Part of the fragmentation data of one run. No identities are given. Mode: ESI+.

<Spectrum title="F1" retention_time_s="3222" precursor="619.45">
<m_z>133.0862 149.0233 157.1224 158.1260 159.1379 165.0912 175.1330 176.1363 184.0734 227.2007 233.1745 239.1056 251.1850 269.2474 283.2625 284.2668 291.2156 309.2273 362.1387 478.3287</m_z>
<abundance>118 140 489 63 82 55 999 91 249 217 334 45 74 56 469 111 80 62 66 111</abundance>
</Spectrum>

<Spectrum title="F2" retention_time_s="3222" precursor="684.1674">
<m_z>144.1019 149.0234 157.1225 175.1331 227.2005 233.1744 236.1491 237.1522 285.0091 290.2838 355.0704 359.0280 442.3527 443.3557 446.3456 460.3631 461.3669</m_z>
<abundance>60 134 73 199 50 69 369 41 51 314 52 84 424 119 47 999 292</abundance>
</Spectrum>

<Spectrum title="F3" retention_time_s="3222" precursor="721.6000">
<m_z>184.0733 185.0769 227.2004 228.2039 255.2315 283.2628 284.2663</m_z>
<abundance>999 63 370 64 50 404 89</abundance>
</Spectrum>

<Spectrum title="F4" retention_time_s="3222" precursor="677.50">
<m_z>157.1221 173.1325 175.1332 177.1637 178.1674 184.0725 185.1325 189.1637 233.1743 255.2096 259.2418 260.2449 278.2842 292.2999 299.2573 357.2419 358.2451 361.2736 535.4731 536.4770 537.4874 538.4908</m_z>
<abundance>56 544 128 605 46 64 49 236 57 56 663 105 95 150 50 557 101 165 94 59 999 332</abundance>
</Spectrum>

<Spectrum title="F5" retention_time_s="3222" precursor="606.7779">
<m_z>157.1222 175.1330 233.1741 383.1390 439.1477 439.2025 440.2062 495.2658 496.2693 551.3303</m_z>
<abundance>71 161 43 179 123 580 165 999 318 43</abundance>
</Spectrum>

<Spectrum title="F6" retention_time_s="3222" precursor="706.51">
<m_z>157.1223 162.1125 175.1330 184.0733 185.0773 227.2004 228.2038 229.2065 233.1746 255.2317 256.2353 276.2688 278.2841 283.2628 284.2663 285.2700 290.2838 291.2876 304.2995 537.4874 602.5533 689.6182</m_z>
<abundance>78 89 205 959 57 999 458 57 66 114 67 84 282 856 631 91 133 96 71 63 65 93</abundance>
</Spectrum>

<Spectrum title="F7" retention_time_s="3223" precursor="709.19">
<m_z>149.0234 157.1223 162.1124 175.1329 184.0733 227.2005 233.1743 236.1490 276.2682 278.2839 279.2873 336.3258 352.3209 380.3152 460.3631 472.3630 474.3784 486.3785 604.5641 689.6177 691.6337 692.6368</m_z>
<abundance>84 190 337 468 384 170 213 251 96 999 195 129 90 86 170 213 156 165 126 102 204 95</abundance>
</Spectrum>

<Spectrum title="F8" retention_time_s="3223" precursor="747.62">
<m_z>184.0733 185.0767 227.2003 309.2785</m_z>
<abundance>999 62 132 126</abundance>
</Spectrum>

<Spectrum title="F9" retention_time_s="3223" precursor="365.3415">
<m_z>55.0551 57.0707 67.0550 69.0706 71.0863 81.0705 83.0861 85.1018 93.0705 95.0860 97.1017 107.0860 109.1015 111.1172 119.0857 121.1014 123.1171 133.1013 135.1169 147.1168 161.1324 264.8725</m_z>
<abundance>248 613 339 999 518 776 920 293 240 775 960 273 477 438 330 398 257 472 302 363 296 203</abundance>
</Spectrum>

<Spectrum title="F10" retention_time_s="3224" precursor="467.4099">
<m_z>57.0707 59.0500 67.0550 69.0706 71.0863 76.0763 81.0705 83.0861 85.1018 89.0603 93.0704 95.0860 97.1017 107.0859 109.1015 119.0858 121.1014 123.1171 133.1013 135.1169 147.1167 161.1324</m_z>
<abundance>671 459 595 512 639 296 984 504 369 310 314 999 452 302 579 349 599 320 458 325 284 422</abundance>
</Spectrum>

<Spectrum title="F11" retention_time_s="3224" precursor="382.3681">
<m_z>55.0551 57.0708 67.0550 69.0706 71.0863 81.0705 83.0862 85.1018 93.0703 95.0861 97.0653 97.1017 107.0861 109.0652 109.1015 111.1171 121.1016 123.1172 135.1170 147.1170</m_z>
<abundance>70 150 54 999 96 125 191 61 45 110 235 97 68 193 90 215 67 43 52 64</abundance>
</Spectrum>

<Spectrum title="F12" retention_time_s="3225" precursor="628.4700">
<m_z>149.0233 157.1223 175.1329 227.2004 228.2039 233.1744 285.0089 355.0695 393.2420 449.3047 450.3078 555.3956</m_z>
<abundance>142 88 205 999 187 75 43 48 87 234 68 65</abundance>
</Spectrum>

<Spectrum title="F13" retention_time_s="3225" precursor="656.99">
<m_z>149.0232 157.1223 159.1382 173.1172 175.1329 176.1361 184.0730 227.2003 228.2040 233.1745 234.1781 278.2845 290.2834 291.2155 291.2872 292.3002 307.2627 309.2271 432.3669 446.3829 447.2909 505.3338</m_z>
<abundance>94 341 79 51 717 70 59 999 160 338 49 148 122 82 43 90 57 42 127 84 46 49</abundance>
</Spectrum>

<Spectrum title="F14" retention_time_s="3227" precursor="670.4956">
<m_z>149.0234 157.1224 167.0555 175.1329 184.0734 223.0636 225.0430 227.2005 233.1745 239.0948 278.2843 283.2628 285.0090 290.2840 299.0613 355.0695 356.0701 359.0283 360.0284 432.3680 444.3678 446.3853</m_z>
<abundance>279 128 51 309 48 89 69 999 142 50 65 42 85 146 95 106 51 53 48 97 82 52</abundance>
</Spectrum>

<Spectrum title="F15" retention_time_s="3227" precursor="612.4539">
<m_z>133.0859 149.0233 157.1223 175.1329 184.0733 227.2004 228.2036 233.1743 239.0944 285.0092 286.0088 299.0620 355.0699 356.0703 357.0668 478.3292 499.3325 500.3367 555.3963 556.3965</m_z>
<abundance>56 59 178 385 65 999 132 142 74 156 59 98 135 83 60 46 114 46 115 43</abundance>
</Spectrum>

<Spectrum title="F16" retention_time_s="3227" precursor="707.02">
<m_z>157.1222 162.1126 175.1329 184.0734 185.0770 227.2005 228.2038 233.1746 276.2686 278.2840 279.2882 283.2626 284.2663 290.2836 291.2866 292.2997 304.2997 537.4877 551.5027 602.5491 628.5303 689.6189</m_z>
<abundance>85 99 200 999 67 309 135 84 64 312 50 215 177 110 61 56 57 70 47 54 50 81</abundance>
</Spectrum>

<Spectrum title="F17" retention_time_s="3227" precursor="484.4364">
<m_z>57.0344 57.0707 59.0500 67.0550 69.0706 71.0863 81.0705 83.0861 85.1018 87.0447 89.0603 95.0861 97.1017 109.1015 119.0858 121.1014 123.1171 133.1013 135.1169 147.1169 161.1325 357.3518</m_z>
<abundance>168 317 999 255 196 315 483 252 210 194 164 432 241 262 210 347 147 284 194 173 235 148</abundance>
</Spectrum>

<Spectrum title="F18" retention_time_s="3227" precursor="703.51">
<m_z>175.1330 184.0734 227.2005 228.2038 255.2316 283.2629 284.2662 290.2839 291.2874 563.5034</m_z>
<abundance>64 50 914 145 86 999 183 244 53 41</abundance>
</Spectrum>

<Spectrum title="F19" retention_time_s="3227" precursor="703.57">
<m_z>175.1330 184.0731 227.2004 228.2038 255.2317 283.2628 284.2660 290.2839 291.2874 563.5018</m_z>
<abundance>71 50 947 160 78 999 217 222 51 41</abundance>
</Spectrum>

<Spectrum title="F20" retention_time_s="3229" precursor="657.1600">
<m_z>149.0233 157.1223 159.1379 173.1325 175.1329 176.1365 184.0734 227.2003 228.2038 233.1745 278.2838 279.2886 290.2839 291.2166 291.2868 292.2995 307.2638 432.3680 433.3722 446.3831 471.3022 621.4171</m_z>
<abundance>72 254 58 44 571 58 69 999 172 258 142 42 107 50 43 138 75 467 136 51 45 42</abundance>
</Spectrum>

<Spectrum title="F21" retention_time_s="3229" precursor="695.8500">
<m_z>149.0234 157.1224 162.1125 175.1330 184.0733 227.2004 233.1747 236.1492 264.2684 265.2733 278.2840 279.2874 292.2996 442.3525 456.3680 460.3631 472.3630 474.3788 552.5070 590.5509 677.6194 678.6227</m_z>
<abundance>209 307 444 774 206 158 368 365 999 206 771 176 350 265 162 665 299 346 461 238 341 200</abundance>
</Spectrum>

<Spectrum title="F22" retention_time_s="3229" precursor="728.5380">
<m_z>157.1224 162.1125 163.1161 175.1329 184.0734 223.0635 227.2005 228.2038 233.1746 278.2841 279.2874 309.2785 310.2817 522.5247 664.6451 708.6327 709.6365 726.6571</m_z>
<abundance>42 184 44 127 266 52 999 117 58 106 93 967 187 93 43 315 130 79</abundance>
</Spectrum>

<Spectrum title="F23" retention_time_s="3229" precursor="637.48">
<m_z>133.0861 149.0234 157.1223 159.1379 171.1019 173.1175 175.1329 176.1362 184.0733 227.2004 233.1746 234.1780 251.1852 283.2623 291.2161 307.2631 309.2274 341.3045 367.2682 447.2932 478.3294 505.3352</m_z>
<abundance>109 227 377 72 63 53 999 105 235 134 432 59 60 58 84 60 62 54 62 70 72 59</abundance>
</Spectrum>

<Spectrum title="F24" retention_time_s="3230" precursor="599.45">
<m_z>157.1223 175.1329 227.2005 233.1746 255.2316 415.2393 471.3019 472.3053 527.3649 528.3680</m_z>
<abundance>78 166 50 64 51 139 999 270 509 175</abundance>
</Spectrum>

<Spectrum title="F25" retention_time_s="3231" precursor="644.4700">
<m_z>135.1169 149.0232 157.1224 173.1323 175.1328 233.1745 255.2318 259.2420 264.2684 280.2634 285.2779 313.3087 357.2426 385.2360 449.3044 471.3015 502.4985 503.5029 513.3507 520.5094 569.4113 644.4722</m_z>
<abundance>440 181 395 643 999 410 222 387 526 375 406 206 321 481 365 157 898 286 303 218 187 250</abundance>
</Spectrum>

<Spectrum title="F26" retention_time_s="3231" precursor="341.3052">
<m_z>55.0551 57.0344 57.0707 67.0550 69.0706 71.0863 81.0705 83.0862 85.1018 87.0447 89.0603 93.0706 95.0861 97.0651 97.1017 98.9844 107.0860 109.1015 111.1171 121.1015 123.1171 135.1168</m_z>
<abundance>141 153 999 166 515 793 334 485 426 140 119 99 408 95 383 121 130 268 154 147 118 134</abundance>
</Spectrum>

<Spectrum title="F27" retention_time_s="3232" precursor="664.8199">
<m_z>157.1223 173.1323 174.1356 175.1328 177.1633 184.0730 191.1792 227.1999 233.1744 257.2252 260.2447 261.2563 285.0082 307.2631 354.3727 357.2425 358.2454 359.0276 363.2895 401.2113 495.2633 503.3136</m_z>
<abundance>464 590 143 999 136 283 134 208 370 142 126 174 161 122 989 433 423 597 213 337 143 136</abundance>
</Spectrum>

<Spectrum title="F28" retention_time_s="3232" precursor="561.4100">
<m_z>117.0912 118.0948 133.0859 149.0230 151.0964 157.1221 171.0990 172.0947 173.0785 175.1328 176.1361 177.1117 195.1226 199.1696 227.2004 233.1741 283.2626 301.1396 305.2946 306.2977 413.2655 478.3275</m_z>
<abundance>627 42 306 150 61 220 133 44 112 389 42 72 378 64 63 143 74 56 999 266 213 54</abundance>
</Spectrum>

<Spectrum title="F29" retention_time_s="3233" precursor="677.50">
<m_z>151.1483 157.1224 173.1324 175.1329 177.1637 184.0734 189.1637 233.1742 259.2417 260.2449 268.2630 278.2838 282.2786 292.2995 293.3029 313.2742 357.2420 358.2451 361.2731 535.4748 537.4874 538.4911</m_z>
<abundance>51 67 332 155 268 263 100 64 428 63 41 145 49 190 44 44 357 74 106 41 999 355</abundance>
</Spectrum>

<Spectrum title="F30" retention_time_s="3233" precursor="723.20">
<m_z>162.1125 184.0733 185.0767 227.2003 278.2840 283.2628 707.6293</m_z>
<abundance>59 999 105 50 42 53 119</abundance>
</Spectrum>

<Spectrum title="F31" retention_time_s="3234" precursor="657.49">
<m_z>157.1223 175.1329 176.1363 184.0734 227.2004 228.2038 233.1747 278.2838 292.2990 307.2624 432.3679 433.3712 434.3746</m_z>
<abundance>164 398 40 42 549 101 160 77 68 46 999 292 56</abundance>
</Spectrum>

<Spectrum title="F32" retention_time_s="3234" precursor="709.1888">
<m_z>157.1223 162.1124 175.1329 184.0733 185.0768 227.2007 233.1745 236.1491 278.2839 279.2875 290.2840 292.2995 336.3258 460.3624 468.3673 472.3636 474.3784 486.3785 566.5228 604.5647 689.6207 691.6328</m_z>
<abundance>205 314 512 538 90 178 248 267 999 188 102 125 109 202 102 157 92 216 131 107 115 166</abundance>
</Spectrum>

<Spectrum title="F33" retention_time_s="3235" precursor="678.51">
<m_z>151.1479 157.1224 173.1326 174.1357 175.1329 177.1638 184.0733 189.1639 255.2099 259.2419 260.2445 261.2566 278.2831 282.2792 292.2996 293.3027 357.2422 358.2458 361.2726 537.4877 538.4911 539.4951</m_z>
<abundance>68 74 441 48 126 248 277 88 48 462 80 53 95 81 173 52 416 95 91 999 479 94</abundance>
</Spectrum>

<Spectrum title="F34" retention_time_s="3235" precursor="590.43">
<m_z>175.1329 176.1361 184.0737 227.2003 233.1746 239.0947 285.0092 299.0613 309.2262 328.1801 355.0692 362.1406 367.2687 413.2679 478.3288 479.3331 490.3295 554.5295 555.5330 572.5378 573.5349 574.5551</m_z>
<abundance>999 94 96 95 450 70 268 124 93 87 185 70 75 145 309 84 90 122 87 250 81 116</abundance>
</Spectrum>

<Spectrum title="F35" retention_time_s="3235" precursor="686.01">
<m_z>149.0233 157.1223 175.1329 225.0431 227.2002 233.1745 236.1490 255.2315 285.0095 290.2839 291.2878 299.0616 304.3006 354.3725 355.0678 359.0276 442.3520 443.3559 460.3627 461.3660 462.1894 462.3698</m_z>
<abundance>367 190 415 71 80 178 427 98 77 999 213 117 67 93 88 133 402 129 981 349 85 88</abundance>
</Spectrum>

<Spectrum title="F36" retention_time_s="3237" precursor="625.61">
<m_z>149.0234 157.1224 175.1330 233.1747 285.0099 285.2786 286.2819 299.0618 303.2898 313.3093 355.0700 495.2655</m_z>
<abundance>119 81 186 65 41 999 221 44 41 136 42 71</abundance>
</Spectrum>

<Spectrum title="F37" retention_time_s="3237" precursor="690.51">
<m_z>149.0234 151.1480 157.1223 175.1329 184.0734 233.1748 278.2841 282.2787 290.2840 292.2995 304.2997 313.2738 537.4861 549.4875 550.4906 551.5030</m_z>
<abundance>65 43 43 125 66 49 99 60 96 54 43 64 68 223 97 999</abundance>
</Spectrum>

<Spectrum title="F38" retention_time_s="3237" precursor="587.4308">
<m_z>157.1225 175.1330 227.2004 228.2038 233.1746 296.2945 361.1918 417.2546 418.2582 473.3174 474.3207 475.3220 478.3280 529.3816 530.3828</m_z>
<abundance>78 140 199 133 52 42 73 320 113 999 442 83 45 97 45</abundance>
</Spectrum>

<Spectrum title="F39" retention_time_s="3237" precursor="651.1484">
<m_z>149.0233 157.1223 159.1381 169.0260 171.1378 173.1172 175.1329 176.1366 184.0735 223.0637 225.0430 227.2009 233.1745 251.1843 283.2627 291.2166 299.0620 307.2631 309.2268 309.2785 340.3573 355.0693</m_z>
<abundance>129 362 86 63 112 62 999 105 150 169 130 130 407 65 69 99 96 61 71 81 95 78</abundance>
</Spectrum>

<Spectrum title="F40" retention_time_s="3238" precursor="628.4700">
<m_z>149.0234 157.1224 175.1329 227.2005 228.2039 233.1745 285.2785 286.2821 355.0696 393.2415 449.3046 450.3078</m_z>
<abundance>173 87 185 999 178 76 258 186 48 55 156 40</abundance>
</Spectrum>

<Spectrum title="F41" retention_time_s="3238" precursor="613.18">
<m_z>149.0447 167.0555 221.0842 227.2004 239.0948 240.0955 241.0922 268.9764 285.0092 286.0097 287.0068 299.0614 300.0620 301.0591 344.9751 355.0694 356.0700 357.0676 358.0683 418.9936 419.9951 420.9926</m_z>
<abundance>210 215 156 269 643 274 201 118 999 672 524 568 384 315 133 764 819 681 212 135 176 157</abundance>
</Spectrum>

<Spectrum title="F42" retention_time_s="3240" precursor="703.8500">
<m_z>149.0234 157.1221 175.1330 184.0733 227.2003 228.2038 233.1747 255.2319 278.2839 283.2625 285.0087 290.2839 291.2872 292.2994 299.0618 304.2997 393.2969 561.4868 562.4911 563.5030 564.5056 565.5184</m_z>
<abundance>112 151 376 418 573 103 156 147 153 460 108 999 208 169 103 175 156 181 103 339 138 131</abundance>
</Spectrum>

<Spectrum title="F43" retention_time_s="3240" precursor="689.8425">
<m_z>149.0233 151.1480 157.1223 175.1329 184.0733 227.2008 233.1743 278.2838 282.2790 290.2838 292.2994 304.2992 313.2729 537.4845 549.4879 550.4908 551.5029</m_z>
<abundance>107 42 78 197 68 44 96 113 65 115 64 48 56 47 291 129 999</abundance>
</Spectrum>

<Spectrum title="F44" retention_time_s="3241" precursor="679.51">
<m_z>151.1482 157.1224 173.1324 174.1359 175.1329 177.1638 184.0733 189.1633 205.1951 255.2101 259.2417 260.2454 261.2589 282.2784 292.2986 357.2421 358.2444 361.2727 363.2893 537.4876 538.4910 539.4929</m_z>
<abundance>85 61 515 68 141 179 228 61 59 78 367 85 87 60 65 404 103 65 110 999 494 116</abundance>
</Spectrum>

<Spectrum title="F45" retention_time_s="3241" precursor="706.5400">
<m_z>157.1223 162.1124 175.1330 184.0733 185.0771 227.2004 233.1742 278.2839 290.2836 291.2874 292.2992 304.2990 313.2742 354.3719 393.2957 551.5030 552.5062 563.5031 565.5185 566.5222 602.5502 689.6197</m_z>
<abundance>107 112 252 999 56 160 94 270 251 119 111 111 72 121 65 156 59 102 617 294 84 108</abundance>
</Spectrum>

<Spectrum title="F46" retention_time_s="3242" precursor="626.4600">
<m_z>149.0233 157.1225 175.1328 227.2004 285.2784 286.2817 303.2889 313.3094</m_z>
<abundance>51 45 97 350 999 219 53 114</abundance>
</Spectrum>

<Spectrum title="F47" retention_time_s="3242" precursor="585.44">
<m_z>157.1222 175.1328 227.2003 228.2038 361.1920 415.2401 417.2545 418.2577 471.3021 472.3043 473.3172 474.3205 475.3230 527.3649 529.3801 530.3835</m_z>
<abundance>51 119 753 139 41 70 275 74 238 97 999 328 62 43 128 50</abundance>
</Spectrum>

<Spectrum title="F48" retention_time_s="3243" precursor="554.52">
<m_z>115.0756 117.0912 252.2682 253.2714 264.2682 265.2716 282.2786</m_z>
<abundance>40 58 272 53 999 228 115</abundance>
</Spectrum>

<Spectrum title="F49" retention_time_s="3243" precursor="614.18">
<m_z>149.0448 167.0553 221.0841 227.2003 239.0947 240.0955 241.0919 285.0092 286.0096 287.0068 288.0076 299.0614 300.0620 301.0591 346.9733 355.0693 356.0699 357.0674 358.0678 359.0654 402.9815 420.9928</m_z>
<abundance>205 193 141 111 524 251 307 830 503 801 163 420 298 478 136 482 470 999 308 123 116 245</abundance>
</Spectrum>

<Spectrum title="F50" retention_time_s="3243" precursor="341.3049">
<m_z>55.0552 57.0343 57.0707 67.0550 69.0707 71.0863 73.0292 81.0706 83.0862 85.1018 87.0447 89.0603 95.0861 97.1016 98.1051 98.9847 109.1016 111.1173 121.1014 123.1168 135.1170 149.1325</m_z>
<abundance>153 150 999 135 627 887 87 386 550 502 142 93 496 447 89 227 287 187 144 135 124 99</abundance>
</Spectrum>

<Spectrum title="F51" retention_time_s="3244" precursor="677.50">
<m_z>157.1226 173.1326 175.1329 177.1636 184.0731 233.1745 255.2318 259.2416 278.2837 282.2787 292.2993 299.2571 357.2421 358.2453 537.4875 538.4913</m_z>
<abundance>50 169 132 110 119 47 96 260 120 42 138 45 184 44 999 343</abundance>
</Spectrum>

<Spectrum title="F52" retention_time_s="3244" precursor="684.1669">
<m_z>144.1017 149.0233 157.1223 175.1328 227.2002 233.1745 236.1490 255.2307 285.0079 290.2838 299.0593 354.3736 355.0688 359.0276 442.3526 443.3565 444.3676 445.3697 460.3629 461.3662 462.3666 682.5992</m_z>
<abundance>58 209 186 377 95 171 367 66 74 508 59 77 56 106 390 118 472 152 999 297 59 203</abundance>
</Spectrum>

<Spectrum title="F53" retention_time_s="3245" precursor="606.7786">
<m_z>59.0499 73.0475 91.0579 149.0448 167.0554 221.0839 225.0428 239.0947 240.0950 268.9773 285.0093 286.0094 287.0072 299.0612 300.0615 344.9765 355.0694 356.0702 400.9833 418.9954 419.9946</m_z>
<abundance>145 999 644 208 266 107 67 450 100 88 845 183 75 418 114 92 237 78 58 107 41</abundance>
</Spectrum>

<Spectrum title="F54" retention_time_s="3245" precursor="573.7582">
<m_z>123.1173 133.0860 149.0233 157.1223 158.1257 159.1382 174.0719 175.1329 176.1365 182.1904 184.0737 227.2003 228.2028 233.1746 291.2163 307.2747 309.2266 362.1414 389.2502 413.2674 426.7957 478.3296</m_z>
<abundance>64 151 187 509 57 84 54 999 88 77 71 136 125 391 68 174 58 62 66 118 63 192</abundance>
</Spectrum>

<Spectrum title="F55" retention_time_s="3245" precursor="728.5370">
<m_z>157.1223 162.1124 175.1330 184.0733 209.1043 223.0635 227.2004 233.1747 278.2838 279.2875 309.2783 708.6331 709.6363 726.6507</m_z>
<abundance>44 139 127 999 40 42 99 56 82 58 81 199 94 89</abundance>
</Spectrum>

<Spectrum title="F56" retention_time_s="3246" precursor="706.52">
<m_z>149.0232 157.1223 162.1124 175.1329 184.0733 227.2004 233.1747 278.2839 290.2838 291.2865 292.2994 304.3000 313.2719 354.3724 393.2956 551.5035 552.5064 563.5019 564.5056 565.5191 566.5226 689.6187</m_z>
<abundance>90 199 158 417 999 260 154 321 380 159 160 111 109 81 107 194 100 145 79 773 335 142</abundance>
</Spectrum>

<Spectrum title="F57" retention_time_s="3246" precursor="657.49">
<m_z>157.1223 175.1329 227.2003 228.2033 233.1747 255.2316 278.2838 292.2989 307.2628 432.3679 433.3710 434.3749</m_z>
<abundance>108 262 414 72 122 252 53 47 42 999 300 45</abundance>
</Spectrum>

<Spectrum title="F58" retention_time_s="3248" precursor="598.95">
<m_z>149.0234 157.1223 175.1328 227.2001 233.1745 239.0944 241.0918 255.2314 285.0084 286.0095 287.0066 288.0069 289.0038 300.0618 301.0591 302.0590 311.2940 357.0681 358.0685 359.0663 471.3017 527.3652</m_z>
<abundance>252 318 680 255 243 205 268 220 445 484 999 498 343 219 422 185 188 342 276 212 676 384</abundance>
</Spectrum>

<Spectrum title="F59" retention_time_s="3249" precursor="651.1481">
<m_z>149.0232 149.0449 157.1225 159.1379 167.0557 171.1379 175.1329 176.1360 184.0733 223.0635 225.0427 227.2004 233.1746 239.0948 283.2624 285.0095 291.2166 299.0614 307.2634 309.2781 355.0697 478.3293</m_z>
<abundance>152 64 394 94 68 137 999 109 169 198 173 202 383 88 75 222 82 173 70 123 259 62</abundance>
</Spectrum>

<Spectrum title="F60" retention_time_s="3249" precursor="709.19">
<m_z>162.1125 175.1329 184.0734 236.1491 266.2839 278.2840 279.2874 336.3259 352.3207 380.3155 422.3628 460.3629 472.3632 474.3790 530.5298 588.5716 604.5660 605.5706 647.6447 648.6472 691.6339 692.6379</m_z>
<abundance>327 95 51 96 105 999 188 164 125 94 75 54 114 132 61 63 172 86 106 53 264 139</abundance>
</Spectrum>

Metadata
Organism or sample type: Theonella swinhoei
Mass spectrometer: Q Exactive
Preparation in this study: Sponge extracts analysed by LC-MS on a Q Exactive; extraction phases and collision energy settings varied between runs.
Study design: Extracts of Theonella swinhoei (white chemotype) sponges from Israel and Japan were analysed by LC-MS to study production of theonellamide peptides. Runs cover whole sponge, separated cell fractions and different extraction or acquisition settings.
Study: Theonella swinhoei (white chemotype)
